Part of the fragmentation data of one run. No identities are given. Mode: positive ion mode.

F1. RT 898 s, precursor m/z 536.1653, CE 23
58.9564 35
167.0548 44
232.1008 37
281.0517 35
299.0619 100
357.2172 38
390.4066 34
415.0372 95
503.1084 79

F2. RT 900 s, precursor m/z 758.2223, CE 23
149.0451 9
167.0559 8
184.0731 8
202.0658 6
221.0841 20
225.0429 12
239.0952 20
281.0507 39
295.1034 6
299.0617 100
341.0175 10
349.9153 4
355.0695 45
359.0282 30
415.0371 44
429.0881 61
432.7822 4
503.1060 46
613.3101 5
627.6082 4
758.2231 11

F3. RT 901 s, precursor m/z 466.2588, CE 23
54.9750 46
59.8994 41
69.9069 43
105.9676 41
107.9669 63
215.0610 47
226.0441 43
236.9014 39
241.0456 47
381.1669 100

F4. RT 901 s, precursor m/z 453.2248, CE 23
54.0273 3
56.9131 3
60.0010 3
68.0985 3
81.0698 6
84.9408 3
85.1010 4
89.0597 3
97.8631 3
107.9707 3
127.1116 3
133.0862 4
151.1518 3
155.1427 4
195.7850 3
453.2242 100

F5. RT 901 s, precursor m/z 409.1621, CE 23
57.9016 3
139.3612 3
184.0726 3
188.6865 3
222.5842 3
235.5980 3
327.4564 4
409.1622 100

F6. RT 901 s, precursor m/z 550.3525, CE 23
80.0863 94
120.9658 80
176.1705 100
246.2796 87
416.2514 95
529.5916 92

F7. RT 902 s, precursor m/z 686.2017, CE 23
74.0215 7
152.1548 6
221.0842 8
239.0952 7
295.1043 6
341.0170 9
355.0702 26
356.0715 28
357.0676 30
359.0272 20
361.0267 20
363.2914 5
429.0885 45
430.0902 36
431.0865 100
461.9204 7
539.7659 6
686.2036 20

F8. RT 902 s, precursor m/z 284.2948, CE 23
284.2945 100

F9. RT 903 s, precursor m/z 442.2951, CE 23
276.3294 23
301.0605 21
390.4248 22
442.2997 100

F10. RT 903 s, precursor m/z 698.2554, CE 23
81.0194 10
102.1277 100
127.0519 10
166.8103 10
175.1533 10
189.0984 11
221.0844 23
239.0950 16
295.1031 45
353.2065 12
369.1219 24
397.3313 15
436.7091 13
509.4561 33
537.4875 33

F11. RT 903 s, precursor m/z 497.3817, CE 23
79.5044 7
82.2151 6
83.8226 7
89.8406 7
127.4467 7
266.6824 7
423.3513 7
497.3810 100

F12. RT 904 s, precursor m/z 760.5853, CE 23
167.0558 19
184.0731 97
202.0657 28
221.0841 17
240.0949 17
281.0516 42
282.0512 18
283.0508 17
299.0620 100
300.0626 48
301.0595 57
355.0709 27
357.0689 26
359.0285 30
361.0253 19
416.0352 26
417.0341 32
429.0898 38
430.0906 34
431.0875 59
504.1089 22
505.1060 52

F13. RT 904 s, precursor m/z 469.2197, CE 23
54.9849 3
57.9919 3
153.1239 3
212.2212 3
346.7203 4
469.2192 100

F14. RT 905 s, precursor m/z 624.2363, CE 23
77.0476 53
86.0030 48
189.0370 56
202.0656 100
221.0844 57
239.0951 78
278.7903 55
295.1028 85

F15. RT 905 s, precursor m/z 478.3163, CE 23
51.0344 90
273.8091 84
291.8481 91
356.0780 100
410.0193 96

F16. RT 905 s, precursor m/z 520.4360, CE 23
120.0419 90
162.1671 90
179.9367 83
235.9680 100
404.1852 93
453.4667 96
460.1543 92

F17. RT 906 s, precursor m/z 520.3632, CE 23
79.0029 57
102.9704 58
109.1351 52
148.9060 48
163.8734 54
190.9639 57
202.0890 100
226.9313 59

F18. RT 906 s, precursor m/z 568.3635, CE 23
65.8979 38
68.9077 47
97.0704 40
337.8005 45
353.3467 46
444.2668 41
461.9402 42
483.2712 100
535.4847 43

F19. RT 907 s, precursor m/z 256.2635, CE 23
256.2632 100

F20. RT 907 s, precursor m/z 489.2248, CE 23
227.9106 1
329.9833 1
377.1881 1
433.2502 3
489.2252 100

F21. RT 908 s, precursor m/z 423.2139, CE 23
57.0699 1
79.0391 1
89.0597 3
128.8888 1
177.1790 1
246.0113 1
283.1738 1
285.0071 1
373.9587 1
423.2140 100

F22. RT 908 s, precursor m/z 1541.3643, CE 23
156.3148 51
180.9857 60
200.9509 60
240.0344 45
257.3471 58
323.2508 54
345.7885 55
425.3622 76
454.3984 56
509.4591 72
593.8913 52
628.8773 59
713.9927 68
718.4159 54
771.1908 62
851.0079 54
986.1517 62
1241.0796 63
1353.1934 93
1381.2263 100

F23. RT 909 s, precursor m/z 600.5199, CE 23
67.0589 72
79.0602 64
89.0598 87
93.8698 66
133.0857 100
140.9089 72
290.8003 92
321.0225 73
377.4186 81
472.3622 83
505.5148 77
526.6539 70

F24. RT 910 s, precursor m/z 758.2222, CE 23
113.0599 5
149.0450 6
167.0561 6
184.0732 51
221.0847 15
225.0434 8
239.0951 15
281.0515 23
295.1031 8
299.0618 100
341.0176 6
355.0700 42
359.0280 34
415.0367 41
429.0887 54
503.1074 54
758.2171 6

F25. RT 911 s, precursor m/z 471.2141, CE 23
61.0668 3
122.9187 3
205.0903 3
237.1333 5
245.7264 3
335.0216 3
384.0480 3
405.3217 3
421.5050 3
471.2142 100

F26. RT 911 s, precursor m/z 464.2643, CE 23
71.8904 100
85.9220 81
150.1804 80
171.9779 80
346.9713 73

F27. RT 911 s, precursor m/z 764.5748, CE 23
102.1277 100
278.7836 6
371.3075 6
493.1810 7
607.3916 20
663.4547 24

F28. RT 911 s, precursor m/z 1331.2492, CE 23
149.1331 100
199.8279 71
207.1296 82
467.7510 65
559.7740 64
562.3218 79
720.7338 72
837.9142 89
1037.6863 72
1052.5540 70
1214.6072 75

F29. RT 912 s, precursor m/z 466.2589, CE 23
92.9888 39
107.9670 78
111.0680 38
149.9814 48
202.0656 77
381.1663 100

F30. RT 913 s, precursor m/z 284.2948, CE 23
284.2945 100

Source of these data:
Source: Homo sapiens
Mass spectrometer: Thermo Orbitrap Exploris 240
Study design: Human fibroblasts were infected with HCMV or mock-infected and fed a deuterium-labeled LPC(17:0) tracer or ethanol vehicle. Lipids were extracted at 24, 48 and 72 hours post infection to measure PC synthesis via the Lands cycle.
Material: cultured fibroblast cells
Treatment: HCMV infection (TB40/E-GFP)
Time: 72 hours post infection
Strain: HFF-hTERT fibroblasts
Project: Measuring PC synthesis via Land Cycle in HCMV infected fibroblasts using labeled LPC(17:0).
